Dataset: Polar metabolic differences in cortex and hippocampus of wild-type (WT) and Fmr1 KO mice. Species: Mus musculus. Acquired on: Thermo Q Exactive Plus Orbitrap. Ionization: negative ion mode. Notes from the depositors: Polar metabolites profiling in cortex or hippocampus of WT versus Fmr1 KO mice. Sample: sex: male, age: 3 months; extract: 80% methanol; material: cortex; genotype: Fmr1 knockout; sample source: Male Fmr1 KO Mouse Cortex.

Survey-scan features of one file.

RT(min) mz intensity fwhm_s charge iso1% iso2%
8.98 337.078 8.0e4 17 - - -
8.98 411.078 7.4e4 11 - - -
8.98 315.096 6.0e4 6 - - -
8.98 299.056 5.6e4 3 - - -
8.98 343.091 8.4e4 16 1 13 -
9.00 174.022 2.9e5 8 - - -
9.00 133.026 2.3e5 18 - - -
9.00 662.149 2.2e5 10 1 24 -
9.00 634.154 1.7e5 14 - - -
9.00 335.003 1.6e5 14 - - -
9.00 97.149 1.0e5 7 - - -
9.00 630.113 9.7e4 18 - - -
9.00 267.072 9.0e4 18 - - -
9.00 387.045 6.8e4 16 - - -
9.00 371.060 6.8e4 4 - - -
9.00 290.099 6.6e4 4 - - -
9.00 228.064 6.3e4 3 - - -
9.00 302.055 4.9e4 17 - - -
9.01 573.020 5.5e4 23 - - -
9.03 116.071 2.4e5 81 - - -
9.03 329.060 2.4e5 16 - - -
9.03 399.119 1.3e5 11 - - -
9.03 413.081 7.8e4 14 - - -
9.03 248.984 7.6e4 13 - - -
9.03 240.112 4.5e4 13 - - -
9.03 415.103 4.5e4 6 - - -
9.03 301.065 1.5e5 16 - - -
9.03 425.984 3.8e4 6 - - -
9.05 142.050 1.7e5 18 - - -
9.05 109.039 1.6e5 8 - - -
9.05 158.126 1.4e5 62 - - -
9.05 334.126 1.4e5 17 1 24 -
9.05 448.044 7.3e4 22 - - -
9.05 252.018 6.4e4 6 - - -
9.05 336.999 5.7e4 14 - - -
9.05 329.048 4.8e4 13 - - -
9.05 405.064 4.5e4 4 - - -
9.05 635.157 4.2e4 14 - - -
9.05 450.173 3.5e4 4 - - -
9.05 580.123 1.1e5 22 1 25 -
9.05 623.054 8.2e4 12 1 20 -
9.07 183.040 1.8e5 17 - - -
9.07 504.078 1.3e5 15 1 28 -
9.07 154.061 9.3e4 14 - - -
9.07 343.020 8.2e4 10 - - -
9.07 200.056 7.6e4 6 - - -
9.07 684.133 6.4e4 7 - - -
9.07 536.138 5.4e4 14 - - -
9.07 505.003 5.0e4 13 - - -
9.07 423.126 3.7e4 11 - - -
9.07 472.063 3.5e4 4 - - -
9.07 664.154 3.4e4 4 - - -
9.07 462.102 3.4e4 11 - - -
9.08 290.088 5.1e4 20 - - -
9.08 466.002 4.7e4 23 - - -
9.08 656.041 3.2e4 11 - - -
9.08 485.989 3.1e4 17 - - -
9.10 224.023 2.1e5 16 - - -
9.10 609.085 1.2e5 27 - - -
9.10 322.983 1.2e5 16 - - -
9.10 290.968 1.1e5 23 - - -
9.10 304.044 1.1e5 9 1 12 -
9.10 447.991 8.8e4 21 1 36 -
9.10 80.964 7.4e4 7 - - -
9.10 504.124 7.1e4 11 1 42 -
9.10 621.142 6.3e4 16 - - -
9.10 90.043 5.1e4 6 - - -
9.10 408.011 4.8e4 20 - - -
9.10 624.085 4.4e4 10 - - -
9.10 249.150 3.4e4 7 - - -
9.10 474.147 3.3e4 10 - - -
9.10 498.077 9.0e4 18 - - -
9.10 416.027 5.8e4 21 - - -
9.10 446.119 5.4e4 14 - - -
9.12 504.000 1.9e5 13 - - -
9.12 230.015 1.7e5 18 - - -
9.12 853.053 1.4e5 13 - - -
9.12 96.976 8.3e4 9 - - -
9.12 401.025 6.1e4 13 - - -
9.12 115.039 5.7e4 6 - - -
9.12 231.016 5.3e4 11 - - -
9.12 370.055 4.8e4 17 - - -
9.12 220.146 4.5e4 6 - - -
9.12 242.220 4.2e4 6 - - -
9.12 364.950 4.0e4 10 - - -
9.12 313.044 3.5e4 16 - - -
9.12 305.037 3.5e4 4 - - -
9.12 220.178 3.5e4 6 - - -
9.12 489.106 3.2e4 20 - - -
9.12 445.053 1.4e5 10 1 16 -
9.12 581.044 6.5e4 11 - - -
9.12 449.070 4.6e4 20 - - -
9.12 574.094 3.2e4 11 - - -
9.12 321.985 3.2e4 16 - - -
9.12 430.062 3.1e4 6 - - -
9.14 448.005 7.2e4 23 - - -
9.14 261.038 6.3e4 4 - - -
9.14 96.008 6.2e4 16 - - -
9.14 287.038 5.5e4 14 - - -
9.14 97.149 5.0e4 7 - - -
9.14 470.047 4.3e4 14 - - -
9.14 581.028 4.0e4 14 - - -
9.14 236.077 3.3e4 13 - - -
9.15 620.138 3.2e5 10 - - -
9.15 287.050 2.5e5 12 1 16 -
9.15 320.988 2.2e5 17 - - -
9.15 606.126 8.3e4 17 - - -
9.15 296.087 4.0e4 20 - - -
9.15 494.048 3.9e4 17 - - -
9.17 132.024 2.3e5 9 - - -
9.17 495.044 1.8e5 11 - - -
9.17 553.048 1.6e5 19 1 20 -
9.17 204.051 9.9e4 20 - - -
9.17 82.040 7.5e4 7 - - -
9.17 280.023 7.4e4 15 - - -
9.17 77.968 6.7e4 37 - - -
9.17 596.022 5.9e4 11 - - -
9.17 417.038 5.3e4 11 - - -
9.17 648.068 5.2e4 16 - - -
9.17 86.023 5.0e4 16 - - -
9.17 187.043 4.6e4 7 - - -
9.17 110.999 4.5e4 6 - - -
9.17 93.016 4.4e4 33 - - -
9.17 478.984 3.7e4 17 - - -
9.17 123.055 3.4e4 13 - - -
9.17 270.252 3.4e4 18 - - -
9.17 283.192 3.2e4 4 - - -
9.17 341.004 2.8e5 11 - - -
9.17 684.052 8.1e4 17 - - -
9.17 270.968 3.7e4 21 - - -
9.17 430.031 3.5e4 18 - - -
9.19 503.058 1.5e5 20 - - -
9.19 401.006 1.4e5 15 1 21 -
9.19 547.084 1.1e5 13 - - -
9.19 230.022 1.0e5 16 - - -
9.19 548.150 8.8e4 16 1 22 -
9.19 174.065 7.0e4 10 - - -
9.19 187.987 6.4e4 9 - - -
9.19 400.971 6.2e4 9 - - -
9.19 138.019 5.2e4 36 - - -
9.19 213.186 5.1e4 6 - - -
9.19 113.023 5.0e4 6 - - -
9.19 477.078 4.8e4 23 - - -
9.19 247.049 4.2e4 19 - - -
9.19 618.002 3.9e4 13 - - -
9.19 268.086 3.8e4 16 - - -
9.19 422.956 3.7e4 22 - - -
9.19 245.033 3.2e4 7 - - -
9.19 241.012 3.2e4 13 - - -
9.19 331.048 3.2e4 22 - - -
9.20 564.134 7.4e4 15 - - -
9.20 230.114 6.3e4 17 - - -
9.20 296.038 5.0e4 23 - - -
9.20 534.983 4.5e4 16 - - -
9.20 382.961 3.1e4 11 - - -
9.20 301.033 3.1e4 10 - - -
9.22 302.028 1.8e5 9 - - -
9.22 260.078 3.8e4 13 - - -
9.22 113.060 3.5e4 23 - - -
9.22 324.946 1.9e5 16 - - -
9.22 429.059 1.5e5 16 - - -
9.22 382.996 5.2e4 20 - - -
9.22 478.049 3.6e4 10 - - -
9.22 384.912 3.4e4 13 - - -
9.24 210.028 2.3e5 19 - - -
9.24 273.054 5.4e4 19 - - -
9.24 531.051 4.9e4 14 - - -
9.24 242.067 3.8e4 10 - - -
9.24 100.039 3.1e4 13 - - -
9.24 647.065 2.3e5 14 - - -
9.24 511.037 5.5e4 14 - - -
9.24 251.004 5.4e4 13 - - -
9.26 121.028 3.1e5 26 - - -
9.26 444.103 2.8e5 14 - - -
9.26 460.087 2.0e5 17 - - -
9.26 552.994 2.0e5 10 1 24 -
9.26 205.960 1.8e5 20 - - -
9.26 256.094 1.6e5 21 1 12 -
9.26 96.976 8.7e4 20 - - -
9.26 207.955 7.5e4 21 - - -
9.26 598.141 7.4e4 16 1 23 -
9.26 499.061 4.6e4 16 - - -
9.26 466.982 4.3e4 11 - - -
9.26 563.069 4.2e4 23 - - -
9.26 146.081 3.8e4 10 - - -
9.26 516.055 3.1e4 19 - - -
9.27 228.957 2.0e5 19 - - -
9.27 380.945 2.0e5 14 1 11 -
9.27 345.023 1.6e5 20 - - -
9.27 628.057 1.0e5 18 1 17 -
9.27 461.047 6.3e4 12 - - -
9.27 402.991 5.5e4 13 - - -
9.27 328.981 4.4e4 11 - - -
9.27 275.101 3.3e4 16 - - -
9.27 503.004 3.1e4 10 - - -
9.29 203.067 8.1e4 17 - - -
9.29 340.994 7.8e4 16 - - -
9.29 324.011 6.1e4 10 - - -
9.29 402.923 4.5e4 16 - - -
9.29 202.072 3.8e4 12 - - -
